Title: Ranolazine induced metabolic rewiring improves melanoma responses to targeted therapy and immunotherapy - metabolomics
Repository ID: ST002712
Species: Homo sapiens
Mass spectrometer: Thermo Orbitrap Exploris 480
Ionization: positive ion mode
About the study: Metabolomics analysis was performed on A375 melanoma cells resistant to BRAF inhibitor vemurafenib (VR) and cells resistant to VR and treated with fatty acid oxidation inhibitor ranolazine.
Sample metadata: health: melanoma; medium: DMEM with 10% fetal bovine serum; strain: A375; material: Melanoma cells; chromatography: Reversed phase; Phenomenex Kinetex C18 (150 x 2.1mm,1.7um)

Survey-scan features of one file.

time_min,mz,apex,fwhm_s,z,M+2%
2.10,743.578,6.0e4,6,-,-
2.10,385.347,4.5e4,3,-,-
2.11,418.186,3.5e5,2,-,-
2.11,272.258,2.3e5,2,-,-
2.11,401.160,1.1e5,2,-,-
2.11,159.969,9.6e4,5,-,-
2.11,270.316,8.0e4,2,-,-
2.11,779.579,6.8e4,4,-,-
2.11,720.582,5.4e4,2,-,-
2.11,295.227,9.1e5,2,1,-
2.11,353.230,8.8e5,2,1,-
2.11,343.286,8.6e5,8,2,-
2.11,313.237,6.3e5,1,1,-
2.11,369.352,4.7e5,26,-,-
2.11,279.093,4.2e5,2,-,-
2.11,406.748,3.8e5,15,-,-
2.11,213.600,2.3e5,2,-,-
2.11,352.793,1.4e5,7,-,-
2.11,195.174,1.4e5,1,-,-
2.11,177.164,1.2e5,2,-,-
2.11,277.216,1.0e5,1,-,-
2.11,348.275,9.3e4,1,-,-
2.11,139.112,8.8e4,5,-,-
2.11,819.610,8.0e4,10,-,-
2.11,760.526,7.9e4,8,-,-
2.11,114.055,7.8e4,5,-,-
2.11,421.766,6.2e4,5,-,-
2.11,227.128,6.2e4,2,-,-
2.11,462.249,5.2e4,2,-,-
2.11,408.258,4.2e5,17,-,-
2.11,101.035,3.6e5,2,-,-
2.11,87.401,3.0e5,6,-,-
2.11,88.509,2.7e5,21,-,-
2.11,385.167,1.9e5,1,-,-
2.11,152.995,1.1e5,11,-,-
2.11,185.154,9.3e4,3,-,-
2.11,774.031,8.8e4,14,-,-
2.11,790.576,7.9e4,9,-,-
2.11,491.361,7.2e4,3,-,-
2.11,311.222,6.6e4,5,-,-
2.11,283.190,6.4e4,3,-,-
2.11,188.000,5.0e4,2,-,-
2.11,141.066,4.5e4,8,-,-
2.12,419.756,2.1e5,12,2,-
2.12,192.138,2.1e5,2,-,-
2.12,400.748,1.4e5,15,-,-
2.12,237.149,8.5e4,2,-,-
2.12,394.743,8.1e4,4,-,-
2.12,181.122,7.8e4,3,-,-
2.12,528.309,7.7e4,8,-,-
2.12,239.164,7.7e4,4,-,-
2.12,215.164,7.3e4,2,-,-
2.12,821.625,6.3e4,7,-,-
2.12,372.311,9.4e5,2,1,-
2.12,115.050,2.8e5,2,-,-
2.12,787.544,1.4e5,17,1,-
2.12,138.066,9.3e4,4,-,-
2.12,432.764,9.2e4,7,-,-
2.12,354.285,5.4e4,2,-,-
2.13,110.071,5.3e5,5,-,-
2.13,101.071,5.1e5,5,-,-
2.13,97.076,3.2e5,2,-,-
2.13,310.259,1.0e5,2,-,-
2.13,125.071,9.8e4,5,-,-
2.13,558.421,9.0e4,2,-,-
2.13,241.180,7.6e4,8,-,-
2.13,418.280,7.6e4,2,-,-
2.13,253.216,6.7e4,8,-,-
2.13,274.201,5.8e4,3,-,-
2.13,87.092,7.8e5,2,-,-
2.13,128.118,5.7e5,5,-,-
2.13,126.103,5.3e5,2,-,-
2.13,111.092,4.6e5,2,-,-
2.13,293.232,1.9e5,2,-,-
2.13,171.138,1.5e5,8,-,-
2.13,415.261,1.2e5,15,-,-
2.13,131.082,8.0e4,4,-,-
2.13,112.520,6.9e4,2,-,-
2.13,383.243,5.2e4,1,-,-
2.14,179.093,3.0e5,4,-,-
2.14,787.039,1.2e5,5,-,-
2.14,277.201,1.2e5,7,-,-
2.14,418.748,8.1e4,14,-,-
2.14,253.180,7.8e4,3,-,-
2.14,800.046,7.2e4,12,2,-
2.14,315.214,6.9e4,1,-,-
2.14,267.196,6.4e4,5,-,-
2.14,528.411,6.1e4,4,-,-
2.14,785.085,5.8e4,2,-,-
2.14,285.298,5.4e4,4,-,-
2.14,119.082,5.2e4,4,-,-
2.14,239.201,4.8e4,3,-,-
2.14,329.005,5.2e5,2,-,-
2.14,198.185,5.1e5,2,-,-
2.14,327.008,4.9e5,2,-,-
2.14,331.002,1.7e5,1,-,-
2.14,311.185,1.6e5,2,-,-
2.14,299.183,1.6e5,7,-,-
2.14,99.014,1.4e5,2,-,-
2.14,160.074,1.1e5,2,-,-
2.14,242.211,1.0e5,2,-,-
2.14,202.109,8.8e4,3,-,-
2.14,152.082,8.5e4,3,-,-
2.14,102.091,8.5e4,19,-,-
2.14,775.604,6.0e4,2,-,-
2.14,154.098,5.7e4,3,-,-
2.14,175.098,5.4e4,3,-,-
2.14,440.358,5.4e4,4,-,-
2.14,758.062,4.6e4,10,-,-
2.15,111.522,1.3e5,5,-,-
2.15,294.227,1.3e5,6,-,-
2.15,225.196,6.1e4,3,-,-
2.15,175.131,4.9e4,3,-,-
2.15,194.154,4.8e4,1,-,-
2.15,500.277,1.3e5,2,-,-
2.15,384.322,9.1e4,1,-,-
2.15,343.266,8.5e4,6,-,-
2.15,771.070,7.8e4,14,-,-
2.15,779.579,6.0e4,3,-,-
2.15,362.226,4.8e4,15,-,-
2.16,88.076,3.2e5,23,-,-
2.16,100.112,2.5e5,55,-,-
2.16,578.273,1.0e5,2,-,-
2.16,572.437,7.4e4,2,-,-
2.16,96.068,6.6e4,5,-,-
2.16,242.248,5.6e4,2,-,-
2.16,299.222,5.3e4,2,-,-
2.16,224.988,5.0e4,2,-,-
2.16,358.165,7.5e5,2,1,-
2.16,394.142,3.7e5,1,1,34
2.16,420.181,3.3e5,1,1,-
2.16,377.115,1.8e5,2,-,-
2.16,227.410,1.7e5,2,-,-
2.16,177.055,1.6e5,1,-,-
2.16,235.097,1.5e5,1,-,-
2.16,363.120,1.4e5,1,-,-
2.16,550.350,1.4e5,4,-,-
2.16,172.956,1.4e5,20,-,-
2.16,456.157,1.1e5,1,-,-
2.16,341.138,7.8e4,2,-,-
2.16,523.359,7.5e4,5,-,-
2.16,155.992,7.3e4,2,-,-
2.16,112.520,7.3e4,6,-,-
2.16,154.134,7.0e4,3,-,-
2.16,223.096,6.8e4,3,-,-
2.16,177.127,6.2e4,2,-,-
2.16,179.129,6.2e4,3,-,-
2.16,114.091,6.1e4,19,-,-
2.16,278.132,5.5e4,9,-,-
2.16,117.102,5.3e4,3,-,-
2.16,602.273,5.1e4,4,-,-
2.16,142.123,4.5e4,2,-,-
2.16,130.086,4.1e4,6,-,-
2.16,249.206,2.3e5,2,-,-
2.16,384.181,2.0e5,1,-,-
2.16,271.188,1.1e5,2,-,-
2.16,183.988,9.6e4,3,-,-
2.16,568.327,7.6e4,1,-,-
2.16,237.185,7.5e4,2,-,-
2.16,484.385,6.6e4,4,-,-
2.16,409.343,6.2e4,1,-,-
2.16,612.182,5.1e4,13,-,-
2.16,300.114,4.8e4,3,-,-
2.16,823.604,4.5e4,3,-,-
2.17,295.190,2.9e5,2,-,-
2.17,255.195,1.8e5,2,-,-
2.17,610.184,1.5e5,15,-,-
2.17,227.201,7.2e4,2,-,-
2.17,181.145,4.8e4,2,-,-
2.17,172.170,2.9e5,2,-,-
2.17,604.289,6.8e4,4,-,-
2.17,133.079,4.6e4,12,-,-
2.17,838.625,4.0e4,3,-,-
2.18,466.329,2.8e5,5,1,-
2.18,398.327,2.5e5,4,1,-
2.18,302.305,2.6e5,4,1,98
2.18,90.008,2.5e5,3,-,-
2.18,99.014,1.6e5,5,-,-
2.18,258.279,1.1e5,4,-,-
2.18,391.306,9.4e4,1,-,-
2.18,415.763,6.4e4,10,-,-
2.18,200.972,4.8e4,5,-,-
2.19,158.096,2.1e5,132,-,-
2.19,201.185,1.0e5,2,-,-
2.19,373.295,7.8e4,2,-,-
2.19,616.463,7.6e4,2,-,-
2.19,155.994,7.2e4,11,-,-
2.19,804.553,5.3e4,4,-,-
2.19,413.288,5.3e4,2,-,-
2.19,174.953,4.9e4,11,-,-
2.19,162.076,4.9e4,11,-,-
2.19,330.300,4.0e4,1,-,-
2.19,608.393,4.3e4,2,-,-
2.20,179.107,5.6e5,2,1,-
2.20,584.322,2.7e5,1,1,-
2.20,498.400,1.2e5,2,-,-
2.20,368.301,1.2e5,2,-,-
2.20,410.348,8.4e4,4,-,-
2.20,586.453,5.3e4,4,-,-
2.20,454.374,1.0e5,5,-,-
